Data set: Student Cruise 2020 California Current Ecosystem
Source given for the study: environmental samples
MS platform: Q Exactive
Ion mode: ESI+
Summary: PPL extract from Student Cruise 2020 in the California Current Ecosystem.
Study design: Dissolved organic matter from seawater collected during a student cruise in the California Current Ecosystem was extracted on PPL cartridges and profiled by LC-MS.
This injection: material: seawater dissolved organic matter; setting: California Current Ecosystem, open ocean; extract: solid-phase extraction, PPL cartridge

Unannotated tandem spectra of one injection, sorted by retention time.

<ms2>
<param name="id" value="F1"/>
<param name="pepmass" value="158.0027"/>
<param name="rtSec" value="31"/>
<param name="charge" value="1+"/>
<mass_to_charge>125.0027 106.9923 97.0081 78.9977 111.9687 129.9789 98.0969 130.0172 158.0029 134.9725 116.9620 102.0226 148.0182 130.0081</mass_to_charge>
<h>100 92 60 22 8 3 3 3 3 2 2 2 1 1</h>
</ms2>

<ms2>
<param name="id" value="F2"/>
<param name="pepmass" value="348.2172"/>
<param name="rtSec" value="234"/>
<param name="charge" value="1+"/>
<mass_to_charge>348.2146 295.1152 330.1387 253.1072 313.1255 235.0966 331.1312 130.0863 281.0998 249.1115 95.0497 267.1227 207.1013 109.0653</mass_to_charge>
<h>100 5 4 4 4 3 3 3 3 3 3 2 2 2</h>
</ms2>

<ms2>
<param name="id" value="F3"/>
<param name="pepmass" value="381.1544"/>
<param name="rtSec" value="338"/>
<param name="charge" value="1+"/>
<mass_to_charge>349.1374 381.1589 303.1242 285.1130 243.1008 215.1066 257.1171 331.1198 363.1430 229.1221 201.0903 173.0959 321.1403 364.1385</mass_to_charge>
<h>100 83 65 59 58 53 53 51 51 39 38 38 37 36</h>
</ms2>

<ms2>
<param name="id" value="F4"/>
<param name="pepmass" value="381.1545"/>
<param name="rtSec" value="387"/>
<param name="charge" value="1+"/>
<mass_to_charge>381.1517 243.1014 303.1233 215.1066 349.1306 331.1190 271.0971 201.0911 257.1175 321.9302 229.1220 289.1082 285.1125 275.1282</mass_to_charge>
<h>100 93 89 85 75 71 69 67 66 66 62 62 60 58</h>
</ms2>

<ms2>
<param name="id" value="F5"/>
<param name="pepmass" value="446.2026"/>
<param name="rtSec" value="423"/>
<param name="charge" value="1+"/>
<mass_to_charge>379.1357 319.1155 351.1413 397.1487 410.1736 410.2657 291.1207 259.0966 337.1257 231.1018 365.1199 273.1107 305.1001 347.1100</mass_to_charge>
<h>100 94 87 87 80 74 72 72 71 67 64 56 56 52</h>
</ms2>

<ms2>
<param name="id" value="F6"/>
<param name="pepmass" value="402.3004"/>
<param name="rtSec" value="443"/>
<mass_to_charge>402.3017 335.1501 353.1606 307.1548 275.1285 353.1232 293.1027 229.1225 307.1185 367.1760 247.0971 325.1288 303.1237 289.1441</mass_to_charge>
<h>100 12 10 10 9 8 8 8 8 7 7 7 7 7</h>
</ms2>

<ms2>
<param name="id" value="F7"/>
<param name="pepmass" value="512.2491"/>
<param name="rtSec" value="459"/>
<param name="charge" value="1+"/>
<mass_to_charge>445.1928 463.1480 367.1548 385.1684 417.1999 477.2212 339.1598 297.1128 325.1438 403.1311 385.1210 311.1284 339.1227 325.1071</mass_to_charge>
<h>100 74 72 69 67 67 65 65 62 60 59 58 54 52</h>
</ms2>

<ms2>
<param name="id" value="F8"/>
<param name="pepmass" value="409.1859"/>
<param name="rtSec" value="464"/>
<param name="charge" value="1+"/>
<mass_to_charge>271.1332 299.1281 331.1544 317.1387 229.1223 257.1174 359.1492 377.1604 285.1487 313.1440 239.1075 253.1228 211.1122 215.1068</mass_to_charge>
<h>100 94 87 75 73 73 70 68 65 58 57 54 52 51</h>
</ms2>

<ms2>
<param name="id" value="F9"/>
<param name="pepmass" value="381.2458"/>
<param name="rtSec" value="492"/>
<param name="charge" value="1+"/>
<mass_to_charge>381.2462 93.0704 81.0705 177.1275 121.1015 105.0703 95.0861 79.0549 133.1014 121.0651 107.0860 205.1590 119.0858 131.0857</mass_to_charge>
<h>100 17 14 13 11 11 10 9 9 9 9 8 8 8</h>
</ms2>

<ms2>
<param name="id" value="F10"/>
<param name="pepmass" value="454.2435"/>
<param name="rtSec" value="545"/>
<mass_to_charge>405.1921 327.1600 387.1806 359.1860 345.1704 299.1649 405.1523 313.1439 373.1651 345.1333 419.2105 299.1284 355.1544 377.1588</mass_to_charge>
<h>100 75 72 69 63 51 50 49 48 45 45 45 43 43</h>
</ms2>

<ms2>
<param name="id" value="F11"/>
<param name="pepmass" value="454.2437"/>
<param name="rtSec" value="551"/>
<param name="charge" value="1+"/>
<mass_to_charge>405.1918 184.0736 387.1805 359.1858 327.1591 299.1644 345.1699 373.1651 419.2092 313.1438 345.1330 285.1487 267.1377 355.1542</mass_to_charge>
<h>100 98 93 92 78 71 68 65 62 55 55 53 49 49</h>
</ms2>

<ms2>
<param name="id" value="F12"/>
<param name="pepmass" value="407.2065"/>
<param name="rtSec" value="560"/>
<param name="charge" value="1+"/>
<mass_to_charge>255.1384 269.1540 315.1598 297.1492 375.1821 329.1756 241.1223 227.1076 173.0965 315.1230 343.1549 325.1439 213.1276 215.1066</mass_to_charge>
<h>100 99 97 95 94 93 69 63 60 59 59 57 56 55</h>
</ms2>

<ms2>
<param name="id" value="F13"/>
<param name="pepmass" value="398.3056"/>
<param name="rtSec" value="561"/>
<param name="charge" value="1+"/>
<mass_to_charge>398.3056 349.1646 226.1590 289.1437 271.1332 321.1696 331.1539 303.1592 317.1385 335.1855 229.1224 243.1382 121.0650 349.1271</mass_to_charge>
<h>100 12 10 9 9 9 7 7 7 7 7 7 6 5</h>
</ms2>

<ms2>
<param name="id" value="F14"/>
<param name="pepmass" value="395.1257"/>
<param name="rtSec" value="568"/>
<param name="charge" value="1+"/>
<mass_to_charge>81.0705 137.0598 359.1484 109.0652 107.0496 205.0859 285.1487 243.1384 203.0703 303.1590 159.0804 79.0549 257.1539 229.1221</mass_to_charge>
<h>100 96 94 75 72 61 51 46 45 44 41 41 40 40</h>
</ms2>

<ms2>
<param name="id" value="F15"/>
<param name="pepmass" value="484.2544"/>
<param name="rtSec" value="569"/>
<mass_to_charge>417.1899 403.1757 435.2089 357.1701 343.1542 385.1631 315.1594 297.1490 375.1822 119.0858 325.1435 389.1965 283.1332 255.1384</mass_to_charge>
<h>100 100 96 94 86 86 81 79 78 71 70 70 68 67</h>
</ms2>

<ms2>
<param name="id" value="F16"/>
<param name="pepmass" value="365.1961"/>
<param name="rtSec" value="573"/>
<mass_to_charge>333.1698 287.1645 273.1485 227.1429 255.1383 213.1271 185.1326 245.1537 217.1223 213.0913 245.1173 171.1170 315.1591 227.1076</mass_to_charge>
<h>100 89 89 88 87 75 71 71 71 69 65 63 63 61</h>
</ms2>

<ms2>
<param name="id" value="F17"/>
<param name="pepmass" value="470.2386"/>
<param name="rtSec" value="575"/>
<mass_to_charge>421.1828 361.1644 389.1556 343.1538 329.1388 283.1332 301.1436 184.0733 403.1674 315.1592 371.1486 343.1914 311.1277 241.1234</mass_to_charge>
<h>100 72 60 59 57 50 50 49 48 47 47 46 42 40</h>
</ms2>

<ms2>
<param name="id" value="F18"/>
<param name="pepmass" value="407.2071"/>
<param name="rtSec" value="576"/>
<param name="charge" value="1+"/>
<mass_to_charge>297.1489 255.1382 315.1596 375.1809 241.1224 269.1542 329.1750 407.2119 357.1699 347.1863 157.1013 283.1339 119.0857 343.1545</mass_to_charge>
<h>100 93 92 88 83 81 74 69 65 64 63 61 61 58</h>
</ms2>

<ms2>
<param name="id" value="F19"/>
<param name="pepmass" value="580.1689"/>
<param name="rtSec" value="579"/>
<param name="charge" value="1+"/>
<mass_to_charge>580.1678 476.1660 458.1547 156.1026 95.0497 107.0861 109.0653 93.0704 135.0806 133.1013 95.0860 531.2248 105.0706 145.1013</mass_to_charge>
<h>100 32 28 20 18 18 18 17 16 15 15 14 14 13</h>
</ms2>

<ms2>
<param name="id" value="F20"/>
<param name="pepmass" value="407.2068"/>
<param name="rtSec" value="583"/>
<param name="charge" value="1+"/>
<mass_to_charge>255.1383 297.1487 269.1540 315.1594 375.1801 343.1541 407.2111 283.1331 329.1753 145.1012 107.0859 157.1011 213.1278 237.1283</mass_to_charge>
<h>100 93 90 84 81 77 75 70 69 67 66 64 61 60</h>
</ms2>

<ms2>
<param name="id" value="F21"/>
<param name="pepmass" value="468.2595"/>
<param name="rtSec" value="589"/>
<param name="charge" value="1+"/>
<mass_to_charge>419.2096 387.1808 341.1750 359.1855 401.1953 267.1382 317.1387 281.1538 369.1700 133.1014 239.1440 159.0804 373.2010 327.1588</mass_to_charge>
<h>100 70 70 69 60 56 52 47 47 47 45 45 45 44</h>
</ms2>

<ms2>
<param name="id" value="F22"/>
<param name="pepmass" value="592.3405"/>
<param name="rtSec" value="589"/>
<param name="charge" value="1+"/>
<mass_to_charge>592.3403 556.3634 93.0704 119.0860 107.0860 173.0963 95.0495 81.0706 105.0704 133.1012 109.0656 95.0861 135.0809 145.1017</mass_to_charge>
<h>100 27 16 15 14 14 14 13 12 12 12 11 11 11</h>
</ms2>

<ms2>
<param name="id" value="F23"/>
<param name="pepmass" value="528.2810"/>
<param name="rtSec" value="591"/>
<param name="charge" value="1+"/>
<mass_to_charge>492.3488 105.0704 479.2341 107.0860 109.0652 447.2052 215.1070 119.0858 95.0860 93.0704 387.1828 145.1014 133.1013 419.2081</mass_to_charge>
<h>100 80 71 66 64 63 62 62 61 59 59 59 55 55</h>
</ms2>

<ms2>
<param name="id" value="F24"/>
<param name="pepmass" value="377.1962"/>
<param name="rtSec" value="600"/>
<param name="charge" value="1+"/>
<mass_to_charge>285.1489 267.1386 345.1714 299.1647 257.1537 377.1914 225.1279 197.1329 239.1432 133.1012 171.1169 107.0860 327.1593 317.1763</mass_to_charge>
<h>100 80 79 72 69 64 63 61 59 59 57 55 55 54</h>
</ms2>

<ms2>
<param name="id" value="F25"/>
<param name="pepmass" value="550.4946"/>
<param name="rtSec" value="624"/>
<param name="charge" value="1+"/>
<mass_to_charge>550.4946 107.0858 95.0860 93.0706 183.1857 81.0705 105.0703 121.1015 109.0653 145.1012 184.1699 119.0859 133.1012 532.4870</mass_to_charge>
<h>100 45 45 42 41 39 39 37 36 35 35 35 33 32</h>
</ms2>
